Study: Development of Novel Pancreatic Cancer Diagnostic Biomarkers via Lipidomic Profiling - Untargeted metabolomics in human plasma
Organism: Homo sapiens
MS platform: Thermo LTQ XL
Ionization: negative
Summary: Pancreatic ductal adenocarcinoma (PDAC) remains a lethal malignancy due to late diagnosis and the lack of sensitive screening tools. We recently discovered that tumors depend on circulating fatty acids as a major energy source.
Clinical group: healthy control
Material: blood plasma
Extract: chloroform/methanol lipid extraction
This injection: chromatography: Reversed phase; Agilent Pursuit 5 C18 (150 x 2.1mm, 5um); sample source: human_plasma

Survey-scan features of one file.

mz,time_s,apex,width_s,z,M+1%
826.6,411,1.3e4,8,-,-
815.5,413,1.7e4,7,-,-
747.6,415,3.1e5,8,1,44
737.5,415,8.6e3,4,-,-
850.6,423,1.1e5,8,1,57
773.6,426,2.5e4,6,-,-
138.0,427,1.2e4,15,-,-
776.5,428,1.5e4,5,-,-
249.0,428,1.0e4,5,-,-
582.5,430,2.0e4,6,-,-
233.2,430,1.2e4,41,-,-
826.6,432,1.4e5,8,1,52
749.6,437,1.5e4,3,-,-
852.6,437,1.3e4,10,-,-
145.8,437,9.4e3,10,-,-
802.6,442,1.9e5,12,1,48
103.0,442,4.2e4,27,-,-
129.0,442,3.1e4,40,-,-
91.0,442,2.3e4,27,-,-
250.1,448,6.7e4,38,1,14
115.2,449,1.3e4,23,-,-
131.1,449,1.1e4,5,-,-
828.6,450,5.0e4,20,1,48
239.1,450,1.4e4,14,-,-
138.0,451,1.8e4,9,-,-
852.6,454,2.7e4,6,-,-
810.6,455,1.4e4,3,-,-
103.0,457,2.9e4,4,-,-
111.0,457,2.1e4,36,-,-
722.5,459,9.0e4,5,1,42
187.1,459,2.0e4,15,-,-
469.3,460,4.2e4,10,-,-
395.4,460,2.2e4,6,-,-
495.3,461,5.7e4,11,-,-
423.4,461,1.8e4,3,-,-
127.0,461,3.3e4,14,-,-
748.5,464,1.1e5,7,1,46
141.0,464,2.0e4,8,-,-
113.0,464,2.5e6,9,1,2
130.0,466,7.2e4,9,-,-
103.0,466,3.1e4,8,-,-
698.5,466,2.6e4,5,-,-
381.4,466,2.3e4,9,-,-
181.0,466,9.5e4,12,-,-
139.0,466,2.1e4,9,-,-
249.0,467,8.3e4,8,-,-
581.5,467,2.5e4,5,-,-
157.0,468,6.2e4,12,-,-
187.1,468,2.6e4,11,-,-
293.2,468,2.1e4,13,-,-
201.1,468,1.9e4,8,-,-
241.1,468,1.8e4,3,-,-
229.2,468,1.7e4,4,-,-
812.6,470,2.9e4,7,-,-
138.0,472,1.4e4,7,-,-
131.1,472,1.1e4,7,-,-
816.6,473,1.3e4,3,-,-
239.1,473,1.2e4,15,-,-
775.6,474,8.9e4,7,1,45
838.6,474,1.4e4,4,-,-
91.0,476,2.1e4,11,-,-
878.6,478,3.7e4,8,1,58
778.6,478,2.8e4,7,1,46
804.6,485,1.6e5,10,1,46
233.2,489,1.1e4,40,-,-
115.2,490,1.1e4,17,-,-
854.6,495,7.7e4,10,1,48
251.1,496,9.1e3,32,-,-
249.0,498,1.2e4,7,-,-
830.6,506,1.3e5,14,1,46
111.0,508,2.5e4,49,-,-
129.0,509,3.0e4,48,-,-
145.8,509,9.1e3,9,-,-
250.1,510,6.2e4,72,-,-
130.0,522,2.0e4,11,-,-
138.0,523,2.2e4,54,-,-
750.5,524,2.1e4,8,-,-
856.6,529,2.8e4,13,1,57
145.1,535,2.8e4,57,-,-
159.1,535,2.4e4,54,-,-
131.1,535,1.5e4,55,-,-
229.2,538,1.5e4,36,-,-
170.9,538,1.3e4,21,-,-
215.2,538,1.3e4,8,-,-
130.0,540,2.5e4,30,-,-
201.1,541,1.9e4,53,-,-
316.9,542,4.6e4,28,-,-
105.0,543,1.4e4,7,-,-
249.0,545,1.1e5,31,-,-
157.0,545,2.6e4,50,-,-
803.6,550,3.4e4,10,1,47
832.6,565,3.5e4,15,1,56
829.6,565,2.1e4,21,-,-
129.0,568,2.0e4,22,-,-
111.0,568,1.9e4,20,-,-
855.7,569,3.8e4,14,1,54
127.0,569,1.3e4,12,-,-
157.0,578,2.5e4,77,-,-
293.2,583,1.5e4,10,-,-
215.2,585,1.5e4,15,-,-
